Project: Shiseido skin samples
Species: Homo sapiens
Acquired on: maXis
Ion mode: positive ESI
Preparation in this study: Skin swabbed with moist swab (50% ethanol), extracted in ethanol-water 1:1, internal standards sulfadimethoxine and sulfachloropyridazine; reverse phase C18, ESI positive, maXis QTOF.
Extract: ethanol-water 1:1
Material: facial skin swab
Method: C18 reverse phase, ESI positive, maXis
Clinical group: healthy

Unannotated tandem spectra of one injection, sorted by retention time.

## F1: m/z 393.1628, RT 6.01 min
    222.9342 0.29
    226.2121 0.30
    259.1274 0.28
    261.1677 0.37
    273.0705 0.33
    279.1835 0.42
    297.2392 0.49
    331.2114 1.00
    332.2165 0.39
    351.2048 0.39
    375.8705 0.29
    377.1661 0.32
    381.4116 0.30
    393.1635 0.58

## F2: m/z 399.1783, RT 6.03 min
    85.0291 0.06
    150.0323 0.05
    218.2158 0.06
    265.1403 0.05
    269.9995 0.06
    296.2861 0.05
    297.2941 0.05
    301.0630 0.05
    301.8675 0.06
    311.9796 0.07
    336.3239 0.07
    381.1632 0.05
    397.2902 0.29
    399.1797 1.00

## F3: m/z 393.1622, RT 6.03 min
    193.0065 0.49
    245.0175 0.42
    260.9076 0.59
    269.1801 0.53
    287.1901 0.72
    289.2228 0.34
    297.2397 1.00
    312.9214 0.55
    313.2085 0.42
    331.2169 0.47
    351.0529 0.39
    366.1771 0.41
    375.0526 0.55
    377.1982 0.73

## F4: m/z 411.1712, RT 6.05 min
    101.0613 0.15
    117.0897 0.15
    166.0535 0.15
    246.0716 0.15
    261.1708 0.15
    271.0903 0.15
    272.1523 0.17
    279.1429 0.19
    287.1909 0.16
    301.1464 0.17
    331.2096 0.17
    393.1602 0.17
    403.2273 0.15
    411.1693 1.00

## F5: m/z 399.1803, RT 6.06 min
    99.0847 0.29
    151.0952 0.40
    189.0398 0.36
    245.0844 0.26
    289.1609 0.25
    292.8993 0.24
    296.2975 0.54
    322.0910 0.29
    336.1601 0.24
    355.8395 0.33
    359.1502 0.33
    379.0333 0.42
    387.1292 0.33
    399.1833 1.00

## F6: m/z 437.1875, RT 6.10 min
    223.1360 0.08
    225.1515 0.08
    244.1701 0.07
    261.1712 0.10
    279.1837 0.11
    287.1851 0.12
    305.2076 0.12
    331.2153 0.26
    341.2664 0.14
    349.2249 0.07
    357.2381 0.07
    375.2458 0.20
    419.1794 0.17
    437.1867 1.00

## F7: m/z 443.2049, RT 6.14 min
    89.0569 0.07
    97.1045 0.05
    102.0650 0.05
    107.0716 0.06
    133.0853 0.06
    169.0270 0.05
    195.1247 0.09
    363.2451 0.07
    363.3118 0.72
    364.3088 0.22
    419.1744 0.13
    424.1727 0.05
    437.1916 0.09
    443.2068 1.00

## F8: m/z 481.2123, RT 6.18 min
    189.0379 0.03
    225.1548 0.04
    243.1597 0.04
    259.1584 0.02
    261.1752 0.03
    269.1815 0.03
    279.1870 0.03
    287.1881 0.06
    331.2159 0.08
    375.2439 0.04
    401.2561 0.07
    419.2682 0.13
    420.2708 0.03
    481.2148 1.00

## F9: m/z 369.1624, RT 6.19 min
    136.9280 0.06
    154.9300 0.10
    168.0523 0.10
    172.9455 0.17
    190.9514 0.25
    208.9688 0.08
    209.0999 0.06
    219.0528 0.06
    266.9406 0.07
    285.1163 0.07
    305.1720 0.06
    327.2007 0.06
    351.1544 0.07
    369.1622 1.00

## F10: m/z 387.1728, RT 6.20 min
    156.9175 0.06
    190.9515 0.13
    231.0875 0.07
    287.1930 0.06
    306.8812 0.07
    333.1365 0.08
    338.8776 0.06
    351.2314 0.06
    353.1423 0.06
    369.1620 1.00
    369.2548 0.06
    370.1700 0.09
    385.2857 0.07
    387.1696 0.71

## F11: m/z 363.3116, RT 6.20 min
    120.0764 0.61
    133.0866 0.74
    195.1201 0.68
    196.1164 0.33
    246.0742 1.00
    255.1494 0.88
    264.1391 0.91
    285.1353 0.92
    311.1899 0.81
    320.3028 0.66
    321.1442 0.33
    335.1833 0.68
    343.1628 0.73
    360.0241 0.66

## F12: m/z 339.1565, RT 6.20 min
    142.9395 0.18
    160.0552 0.11
    250.1506 0.08
    250.1970 0.09
    253.1642 0.13
    296.2974 0.36
    296.3394 0.09
    304.8614 0.09
    323.2592 0.16
    328.9267 0.10
    336.9272 0.12
    337.1053 0.25
    337.2184 0.07
    339.1599 1.00

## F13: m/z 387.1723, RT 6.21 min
    136.9239 0.15
    172.9411 0.07
    190.9548 0.33
    222.1203 0.08
    329.2014 0.06
    333.1360 0.24
    334.8990 0.07
    351.1548 0.26
    353.2636 0.07
    369.1622 1.00
    370.8882 0.07
    371.1598 0.21
    385.2868 0.13
    387.1696 0.94

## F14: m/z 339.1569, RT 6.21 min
    142.9393 0.28
    165.0083 0.17
    175.1100 0.07
    201.1469 0.09
    242.2084 0.08
    247.2073 0.07
    259.1911 0.18
    304.1737 0.11
    305.2458 0.11
    318.1733 0.13
    337.0949 0.17
    337.2008 0.20
    337.2738 0.09
    339.1574 1.00

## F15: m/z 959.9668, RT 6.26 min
    208.9772 0.40
    323.1572 0.47
    361.1328 0.39
    447.2159 0.44
    463.2228 0.36
    510.7979 0.41
    744.8707 0.38
    788.7563 0.46
    810.6270 0.43
    838.3893 0.45
    903.1119 0.37
    950.4978 0.36
    957.6376 0.38
    959.9648 1.00

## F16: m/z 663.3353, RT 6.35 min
    133.0892 0.02
    168.9021 0.01
    245.1105 0.01
    253.2148 0.04
    262.1242 0.01
    265.0966 0.02
    297.2381 0.01
    359.2028 0.01
    543.3868 0.13
    544.3906 0.03
    551.3452 0.01
    584.4113 0.01
    637.8376 0.01
    663.3371 1.00

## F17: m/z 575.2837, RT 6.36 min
    89.0588 0.17
    133.0871 0.30
    151.1094 0.16
    161.1341 0.17
    177.1118 0.21
    253.2051 0.15
    322.8860 0.16
    374.2449 0.16
    420.3313 0.23
    495.3893 0.20
    502.8236 0.18
    573.2689 0.21
    573.3335 0.22
    575.2913 1.00

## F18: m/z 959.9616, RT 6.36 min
    129.0552 0.75
    217.1194 0.82
    247.1262 0.76
    390.4243 0.83
    480.2336 0.91
    537.2897 0.75
    637.2060 0.79
    699.2131 0.80
    703.6276 0.80
    712.6736 0.86
    767.8372 0.76
    791.2142 1.00
    887.2131 0.95
    956.5879 0.80

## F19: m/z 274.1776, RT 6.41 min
    171.0320 0.06
    192.1045 0.04
    205.0774 0.04
    217.1385 0.05
    234.9571 0.04
    235.0910 0.06
    237.1067 0.05
    237.2267 0.06
    238.1478 0.10
    241.1114 0.02
    256.2180 0.03
    257.2101 0.04
    272.2640 0.07
    274.1783 1.00

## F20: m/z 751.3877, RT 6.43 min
    133.0854 0.03
    189.0366 0.02
    233.0680 0.02
    269.2460 0.03
    509.0079 0.02
    543.4214 0.02
    573.4558 0.02
    631.4365 0.12
    652.4503 0.03
    671.4863 0.02
    683.9121 0.02
    701.3810 0.03
    749.4692 0.02
    751.3856 1.00

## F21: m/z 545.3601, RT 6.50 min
    89.0596 0.07
    117.0947 0.06
    124.0832 0.05
    227.2011 1.00
    228.2109 0.14
    233.0768 0.08
    255.0947 0.05
    379.4215 0.07
    512.3172 0.08
    520.3062 0.08
    520.8052 0.08
    541.8323 0.06
    543.3878 0.11
    545.3632 0.36

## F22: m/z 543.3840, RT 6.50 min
    89.0586 0.12
    103.0748 0.13
    133.0995 0.08
    227.1992 1.00
    228.2008 0.13
    277.0898 0.07
    283.2638 0.07
    357.2458 0.06
    507.5011 0.07
    509.3029 0.08
    520.3137 0.09
    520.8029 0.09
    521.3142 0.08
    541.3359 0.08

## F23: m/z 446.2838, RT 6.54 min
    89.0619 0.26
    97.1174 0.09
    177.1143 0.13
    195.1206 0.09
    199.1207 0.09
    213.2238 0.11
    238.1496 0.09
    331.2451 0.09
    375.1975 0.10
    435.2942 0.11
    443.2761 0.10
    443.7755 0.29
    444.2766 0.24
    446.2828 1.00

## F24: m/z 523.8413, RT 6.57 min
    189.1010 0.06
    203.0931 0.07
    227.1996 1.00
    228.2029 0.10
    255.2336 0.12
    293.2124 0.07
    323.2204 0.07
    325.1654 0.09
    337.2715 0.06
    387.8435 0.06
    467.2806 0.06
    507.4945 0.12
    507.9921 0.09
    523.8345 0.11

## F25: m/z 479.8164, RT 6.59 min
    103.0746 0.09
    147.1037 0.04
    181.0818 0.03
    183.1744 0.07
    184.1790 0.03
    226.1135 0.02
    227.2012 1.00
    228.2025 0.18

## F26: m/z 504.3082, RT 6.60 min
    101.0604 0.11
    153.0896 0.09
    163.0953 0.09
    180.9238 0.09
    194.1567 0.09
    227.2001 0.44
    228.2084 0.14
    318.2190 0.07
    332.8793 0.12
    401.2143 0.08
    501.3390 1.00
    501.7930 0.11
    502.3460 0.42
    504.3085 0.39

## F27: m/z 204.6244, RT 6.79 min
    121.1028 0.53
    130.9999 0.05
    133.1015 0.43
    149.0115 0.60
    151.0435 0.20
    167.0215 1.00
    167.1068 0.25
    193.1103 0.33
    193.2113 0.41
    202.1281 0.40

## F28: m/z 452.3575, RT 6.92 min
    99.0439 0.03
    189.0433 0.04
    227.1998 1.00
    228.2073 0.14
    268.8810 0.04
    317.2061 0.04
    394.9987 0.04
    397.3009 0.04
    415.3203 0.03
    419.2370 0.03
    431.2581 0.04
    435.3380 0.07
    435.3555 0.06
    452.3558 0.26

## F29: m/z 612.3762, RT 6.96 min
    133.0919 0.08
    171.1152 0.09
    269.2462 0.12
    270.2516 0.16
    281.2458 0.27
    283.2599 0.08
    308.9167 0.08
    337.1076 0.08
    342.1825 0.11
    392.8571 0.09
    606.8333 0.09
    609.9018 0.17
    610.4058 0.08
    612.3738 1.00

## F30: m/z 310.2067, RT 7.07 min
    138.0626 0.04
    201.1115 0.03
    219.0955 0.04
    229.1467 0.05
    238.1490 0.12
    239.1759 0.04
    244.1484 0.05
    251.1277 0.03
    265.1763 0.08
    274.1422 0.03
    274.1835 0.20
    275.1163 0.04
    291.1506 0.04
    310.2095 1.00

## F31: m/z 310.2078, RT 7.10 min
    193.1161 0.06
    202.1205 0.13
    202.1650 0.10
    219.0903 0.04
    229.1453 0.07
    265.1747 0.02
    270.1461 0.06
    274.1799 0.40
    277.1314 0.04
    293.1404 0.05
    301.8295 0.01
    308.3192 0.08
    310.2075 1.00

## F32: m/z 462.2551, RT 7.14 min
    133.0813 0.02
    134.0923 0.02
    173.0650 0.02
    177.1104 0.04
    246.0146 0.03
    269.2473 0.04
    314.2162 0.04
    325.2462 0.03
    372.2154 0.03
    444.2451 0.75
    445.2480 0.12
    446.2395 0.05
    460.3026 0.16
    462.2566 1.00

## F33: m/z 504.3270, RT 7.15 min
    103.0754 0.08
    133.0860 0.08
    137.1308 0.09
    255.2341 1.00
    256.2357 0.17
    460.2148 0.08
    462.2552 0.12
    480.2298 0.07
    482.2220 0.15
    498.2351 0.14
    501.3427 0.15
    501.3687 0.11
    502.3819 0.17
    504.3227 0.22

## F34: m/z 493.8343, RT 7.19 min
    85.1034 0.15
    151.1113 0.12
    173.0989 0.12
    247.1217 0.09
    255.2305 1.00
    256.2340 0.09
    259.1131 0.11
    291.1421 0.14
    457.3340 0.10
    462.2387 0.10
    478.7996 0.09
    479.3894 0.10
    491.3383 0.09
    493.8294 0.12

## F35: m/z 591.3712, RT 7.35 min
    133.1022 0.02
    143.1076 0.02
    177.1097 0.03
    237.1165 0.03
    280.9214 0.02
    283.2617 0.44
    284.2649 0.11
    287.1570 0.03
    309.2800 0.08
    588.3721 0.03
    588.8842 0.09
    589.3839 0.05
    589.4291 0.04
    591.3721 1.00

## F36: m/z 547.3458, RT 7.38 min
    89.0614 0.03
    193.0983 0.03
    261.0256 0.03
    283.2644 0.38
    284.2678 0.09
    375.0783 0.03
    447.2565 0.03
    466.2808 0.03
    515.3651 0.06
    536.8466 0.03
    544.3361 0.08
    544.8303 0.04
    544.8673 0.04
    547.3435 1.00

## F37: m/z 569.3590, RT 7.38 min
    173.1304 0.05
    212.1707 0.05
    222.1469 0.06
    283.2630 0.29
    309.2852 0.07
    442.3844 0.05
    497.2126 0.05
    499.3629 0.05
    533.4716 0.05
    554.2792 0.05
    558.3773 0.05
    566.3505 0.10
    567.3774 0.13
    569.3629 1.00

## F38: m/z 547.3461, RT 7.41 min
    132.9745 0.18
    173.0804 0.17
    177.1120 0.18
    183.0820 0.17
    238.2202 0.16
    283.2642 0.40
    285.1764 0.15
    293.1784 0.17
    401.2151 0.16
    462.2552 0.18
    505.2524 0.21
    527.3938 0.33
    545.3441 0.36
    547.3447 1.00

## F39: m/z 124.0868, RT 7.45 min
    124.0349 0.11
    124.0877 1.00
    124.2372 0.07
    124.5297 0.04

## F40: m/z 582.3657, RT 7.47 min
    136.1182 0.04
    177.1111 0.05
    266.2463 0.04
    276.1591 0.04
    297.2804 0.04
    309.2781 0.32
    310.2785 0.05
    313.2121 0.04
    350.6772 0.04
    389.7906 0.03
    571.8746 0.04
    579.8551 0.08
    580.3824 0.06
    582.3625 1.00

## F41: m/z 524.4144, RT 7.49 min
    103.0733 0.02
    255.2317 1.00
    256.2349 0.21
    257.2348 0.03
    507.3842 0.04
    508.0413 0.02
    524.4155 0.38

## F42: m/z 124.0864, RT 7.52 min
    123.0925 0.08
    124.0370 0.24
    124.0874 1.00
    124.2410 0.02

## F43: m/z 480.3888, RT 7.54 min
    137.1294 0.03
    253.1594 0.03
    255.2312 1.00
    256.2378 0.24
    257.2391 0.04
    265.2502 0.02
    299.1767 0.03
    312.2964 0.02
    416.7722 0.02
    464.3632 0.03
    464.4183 0.03
    468.7653 0.04
    477.3401 0.02
    480.3913 0.33

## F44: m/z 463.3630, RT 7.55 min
    123.1171 0.07
    174.9917 0.06
    233.0749 0.08
    255.2318 1.00
    256.2384 0.06
    261.1149 0.06
    299.2531 0.06
    311.2007 0.07
    348.1657 0.06
    350.7949 0.06
    356.2948 0.07
    358.8454 0.07
    411.3647 0.06
    444.2489 0.14

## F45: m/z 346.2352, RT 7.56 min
    99.0803 0.20
    184.8961 0.16
    194.1292 0.17
    229.1440 0.23
    237.1485 0.27
    238.1554 0.43
    269.2501 0.43
    277.1266 0.18
    289.1415 0.20
    299.1902 0.17
    310.2122 0.23
    310.7047 0.19
    311.2250 0.21
    346.2316 1.00

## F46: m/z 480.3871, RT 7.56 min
    89.0592 0.22
    103.0738 0.14
    199.0994 0.26
    255.2329 1.00
    256.2330 0.49
    292.1200 0.10
    311.2909 0.26
    312.8181 0.15
    358.6564 0.07
    408.2273 0.27
    444.2557 0.24
    458.8329 0.12
    477.3729 0.17
    480.3825 0.53

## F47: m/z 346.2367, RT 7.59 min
    131.1177 0.10
    173.0986 0.08
    182.1061 0.21
    202.1199 0.10
    203.0612 0.21
    209.1304 0.18
    245.1588 0.10
    262.0974 0.10
    269.2481 0.12
    274.1998 0.10
    277.1322 0.14
    285.1017 0.07
    307.1679 0.12
    346.2344 1.00

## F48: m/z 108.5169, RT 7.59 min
    98.0122 0.05
    99.5106 0.37
    108.5190 1.00

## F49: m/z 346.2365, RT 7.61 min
    98.9775 0.06
    181.0987 0.07
    202.1255 0.07
    209.1282 0.20
    219.0944 0.06
    238.1665 0.08
    244.1510 0.06
    269.2441 0.09
    274.1757 0.06
    291.1472 0.15
    309.1671 0.06
    310.2067 0.11
    310.7151 0.12
    346.2368 1.00

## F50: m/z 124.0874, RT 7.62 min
    107.0596 0.08
    124.0858 1.00

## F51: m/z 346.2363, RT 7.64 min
    129.0191 0.07
    208.1160 0.05
    209.1295 0.04
    211.1156 0.07
    229.1367 0.05
    236.0892 0.04
    237.0960 0.14
    259.1236 0.05
    269.2425 0.05
    274.1921 0.05
    287.1487 0.04
    310.2102 0.13
    310.7259 0.06
    346.2360 1.00

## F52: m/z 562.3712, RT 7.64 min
    144.0748 0.06
    283.1678 0.04
    298.1725 0.05
    366.7586 0.04
    395.2221 0.04
    432.8202 0.06
    439.2569 0.11
    552.3790 0.04
    559.3574 0.04
    559.8552 0.09
    560.1226 0.07
    560.1538 0.06
    560.3378 0.04
    562.3677 1.00

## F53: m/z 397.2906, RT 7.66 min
    149.0201 0.10
    185.1287 0.06
    240.0971 0.07
    287.9299 0.03
    317.2345 0.07
    332.2022 0.02
    349.3356 0.06
    359.2279 0.05
    364.1316 0.05
    369.1897 0.02
    372.2055 0.03
    395.2805 0.07
    395.3319 0.05
    397.2889 1.00

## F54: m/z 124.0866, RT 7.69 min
    123.0872 0.18
    124.0328 0.05
    124.0856 1.00

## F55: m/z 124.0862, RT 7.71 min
    123.0915 0.13
    124.0375 0.08
    124.0588 0.09
    124.0875 1.00
    124.1209 0.08

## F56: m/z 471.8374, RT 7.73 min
    99.1179 0.23
    113.1286 0.61
    133.0876 0.58
    139.0766 0.44
    144.0756 0.39
    189.0420 0.32
    189.1132 0.25
    221.1375 0.27
    223.1512 0.25
    225.2553 0.46
    234.0887 0.26
    255.2083 0.22
    351.2026 1.00
    393.2063 0.27

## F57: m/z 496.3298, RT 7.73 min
    140.0696 0.60
    151.0741 0.55
    177.0905 0.79
    177.1085 0.70
    199.1310 1.00
    213.1613 0.68
    239.0272 0.65
    281.2537 0.53
    359.2146 0.53
    381.2761 0.65
    458.1895 0.61
    460.9476 0.54
    481.7876 0.52
    493.3572 0.72

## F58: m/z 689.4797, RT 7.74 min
    177.1314 0.02
    185.1181 0.01
    217.1430 0.01
    261.1286 0.02
    309.2805 0.02
    402.3103 0.01
    405.2114 0.03
    456.7780 0.02
    511.3139 0.02
    677.1191 0.02
    686.4695 0.01
    687.4382 0.02
    687.4931 0.02
    689.4819 1.00

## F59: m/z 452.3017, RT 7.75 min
    112.1384 0.09
    133.0860 0.12
    139.1139 0.11
    189.1166 0.17
    268.2119 0.12
    283.0827 0.10
    283.1709 0.10
    329.1818 0.33
    411.3582 0.09
    432.4397 0.10
    435.2028 0.09
    449.8263 0.17
    450.2607 0.15
    452.3033 1.00

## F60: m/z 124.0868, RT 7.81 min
    106.0378 0.04
    124.0866 1.00

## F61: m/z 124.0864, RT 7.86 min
    123.0791 0.12
    124.0421 0.07
    124.0891 1.00

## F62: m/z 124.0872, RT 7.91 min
    123.0913 0.15
    124.0386 0.10
    124.0883 1.00

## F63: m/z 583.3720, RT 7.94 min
    280.2829 0.36
    308.0804 0.21
    311.2945 0.86
    312.2949 0.29
    314.2519 0.24
    387.2655 0.26
    398.8479 0.23
    429.0937 0.23
    508.7165 0.31
    515.0828 0.31
    580.4415 0.30
    580.8937 0.28
    581.3900 0.41
    583.3768 1.00

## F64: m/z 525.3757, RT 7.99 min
    221.1126 0.02
    233.9646 0.02
    244.8892 0.02
    254.0257 0.01
    311.2847 0.03
    390.8540 0.02
    485.3582 0.02
    491.7775 0.02
    507.4091 0.02
    522.5919 0.01
    522.9738 0.02
    523.2866 0.02
    523.3468 0.03
    525.3787 1.00

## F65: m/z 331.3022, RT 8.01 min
    97.0479 0.13
    107.0835 0.07
    117.0726 0.12
    162.9051 0.16
    233.2311 0.14
    239.2333 0.17
    251.2739 0.18
    273.2209 0.10
    298.3586 0.05
    313.3039 0.09
    314.2850 0.17
    331.2981 1.00

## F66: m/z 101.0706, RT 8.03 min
    101.0731 1.00

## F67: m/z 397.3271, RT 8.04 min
    137.1333 0.13
    140.0003 0.16
    149.0247 0.23
    159.0143 0.13
    190.9197 0.13
    209.0144 0.13
    210.9801 0.18
    266.0796 0.14
    336.3206 0.18
    354.1758 0.13
    368.2552 0.13
    373.2111 0.12
    395.3211 0.16
    397.3301 1.00

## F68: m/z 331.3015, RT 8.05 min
    95.0149 0.28
    117.0724 0.23
    147.0847 0.10
    149.0589 0.26
    239.0194 0.13
    263.1948 0.03
    273.1201 0.13
    312.8787 0.09
    313.2950 0.15
    314.2903 0.14
    331.3024 1.00

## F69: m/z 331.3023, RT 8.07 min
    117.0696 0.16
    145.1060 0.17
    147.0857 0.07
    163.9101 0.11
    200.8586 0.09
    263.2357 0.13
    280.8337 0.16
    284.8270 0.03
    292.8541 0.11
    296.9231 0.13
    329.1382 0.11
    329.2410 0.05
    331.3024 1.00

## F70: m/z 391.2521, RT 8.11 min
    175.0791 0.41
    202.0979 0.48
    206.0171 0.31
    225.0236 0.40
    274.1547 0.33
    277.0913 0.36
    288.1687 0.29
    291.1050 0.41
    292.0898 0.42
    297.2786 0.33
    349.1506 0.42
    351.2862 0.32
    363.1673 0.49
    391.2491 1.00

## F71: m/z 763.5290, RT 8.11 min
    89.0630 0.05
    103.0737 0.05
    115.1117 0.05
    177.1223 0.06
    365.1642 0.05
    406.3049 0.06
    431.2128 0.05
    483.2703 0.05
    597.3656 0.05
    674.3181 0.05
    728.5238 0.05
    761.4442 0.05
    761.5231 0.05
    763.5359 1.00

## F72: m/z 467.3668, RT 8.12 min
    137.1317 0.04
    162.9077 0.05
    184.8891 0.05
    187.1460 0.07
    218.1703 0.07
    273.1544 0.07
    303.7900 0.07
    330.9307 0.07
    352.2969 0.05
    367.2432 0.07
    409.3377 0.06
    449.3326 0.05
    464.3623 0.05
    467.3651 1.00

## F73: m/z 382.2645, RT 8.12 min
    97.1035 0.17
    107.0844 0.17
    148.9627 0.12
    162.9058 0.19
    173.1008 0.20
    229.1514 0.27
    237.0974 0.10
    263.2554 0.10
    265.1700 0.17
    273.1357 0.16
    315.1919 0.18
    324.8069 0.12
    375.1089 0.09
    382.2624 1.00

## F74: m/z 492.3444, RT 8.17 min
    162.9063 0.33
    233.0663 0.28
    234.0583 0.17
    241.9123 0.15
    251.0717 1.00
    251.1271 0.16
    252.0836 0.18
    252.2144 0.04
    307.1057 0.19
    363.1865 0.51
    364.1902 0.13
    391.2751 0.21
    473.3676 0.18

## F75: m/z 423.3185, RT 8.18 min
    179.0465 0.06
    181.0478 0.05
    183.0625 0.05
    189.0066 0.08
    205.1970 0.08
    218.9191 0.08
    233.0627 0.05
    259.2431 0.06
    279.7932 0.05
    355.7947 0.06
    377.2066 0.10
    395.2351 0.08
    421.2948 0.06
    423.3174 1.00

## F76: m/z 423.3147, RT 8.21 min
    221.0987 0.09
    228.9750 0.07
    283.1483 0.07
    284.8143 0.09
    308.9011 0.10
    316.8682 0.11
    329.0074 0.09
    355.7339 0.07
    386.2196 0.08
    394.2537 0.07
    406.3014 0.07
    421.2578 0.09
    421.3272 1.00
    423.3178 0.70

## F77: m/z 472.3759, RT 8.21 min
    107.9719 0.09
    109.1034 0.12
    133.0974 0.10
    137.0964 0.18
    170.1111 0.11
    179.1531 0.07
    181.0741 0.08
    236.1642 0.10
    262.1777 0.08
    454.3620 0.18
    455.3590 0.07
    455.3838 0.09
    469.3488 0.07
    472.3809 1.00

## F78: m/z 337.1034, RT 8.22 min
    236.8245 0.25
    334.0468 0.07
    335.2267 0.17
    337.1059 1.00

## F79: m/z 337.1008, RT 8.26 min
    137.1302 0.13
    149.1590 0.02
    195.1722 0.14
    248.9031 0.11
    267.1993 0.14
    297.1211 0.16
    297.1742 0.09
    320.2311 0.13
    331.8792 0.15
    335.1636 0.04
    335.2127 0.14
    337.1026 1.00

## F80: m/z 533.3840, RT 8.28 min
    91.0569 0.13
    102.0695 0.08
    117.0911 0.11
    195.0964 0.07
    200.1262 0.07
    208.9588 0.11
    266.9420 0.09
    298.8805 0.08
    309.1285 0.09
    371.2546 0.07
    510.7065 0.10
    531.3414 0.07
    531.4116 0.07
    533.3848 1.00

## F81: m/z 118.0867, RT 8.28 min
    107.0193 0.05
    109.5208 0.18
    118.0849 1.00

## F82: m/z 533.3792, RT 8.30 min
    161.0947 0.13
    169.1345 0.14
    178.0596 0.09
    195.1025 0.12
    196.0886 0.08
    227.2015 0.08
    296.8592 0.09
    335.2142 0.10
    443.7570 0.12
    462.7797 0.08
    473.3903 0.09
    493.7216 0.09
    510.7082 0.08
    533.3817 1.00

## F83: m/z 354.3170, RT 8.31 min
    185.0773 0.37
    197.0434 0.31
    238.8163 0.20
    252.8416 0.28
    255.0863 0.30
    301.3011 0.07
    314.2833 0.25
    331.2952 0.22
    335.3030 0.28
    343.0446 0.20
    349.3089 0.35
    354.3159 1.00

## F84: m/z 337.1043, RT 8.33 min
    219.8674 0.18
    300.7942 0.17
    320.8158 0.04
    335.1721 0.19
    337.1031 1.00

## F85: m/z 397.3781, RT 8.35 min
    109.0990 0.84
    149.1303 0.80
    161.1338 0.79
    162.1398 0.84
    167.9893 0.78
    181.1568 0.70
    184.9240 0.73
    236.9885 0.84
    264.2858 0.70
    268.0886 1.00
    296.2866 0.43
    315.3002 0.65
    369.1961 0.53
    395.3657 0.70

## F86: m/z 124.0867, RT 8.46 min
    83.1075 0.04
    124.0877 1.00

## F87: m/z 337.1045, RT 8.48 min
    95.0922 0.14
    227.2267 0.14
    307.8648 0.09
    335.1303 0.14
    337.1043 1.00

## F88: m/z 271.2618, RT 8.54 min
    168.1512 1.00
    202.2053 0.42
    202.2359 0.15
    249.0004 0.23

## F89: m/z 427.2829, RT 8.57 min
    95.0877 1.00
    147.1200 0.71
    175.1125 0.93
    215.1747 0.62
    221.0561 0.91
    274.1736 0.73
    310.1952 0.80
    333.8221 0.75
    347.7074 0.72
    349.1340 0.80
    360.8452 0.83
    363.1649 0.81
    393.3750 0.62
    411.3672 0.93

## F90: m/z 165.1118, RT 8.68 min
    121.0817 0.39
    124.0896 0.61
    165.1113 1.00

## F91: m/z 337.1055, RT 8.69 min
    97.0643 0.22
    184.8884 0.12
    250.1604 0.08
    250.2031 0.04
    315.0551 0.17
    317.8948 0.11
    335.1224 0.18
    337.1053 1.00
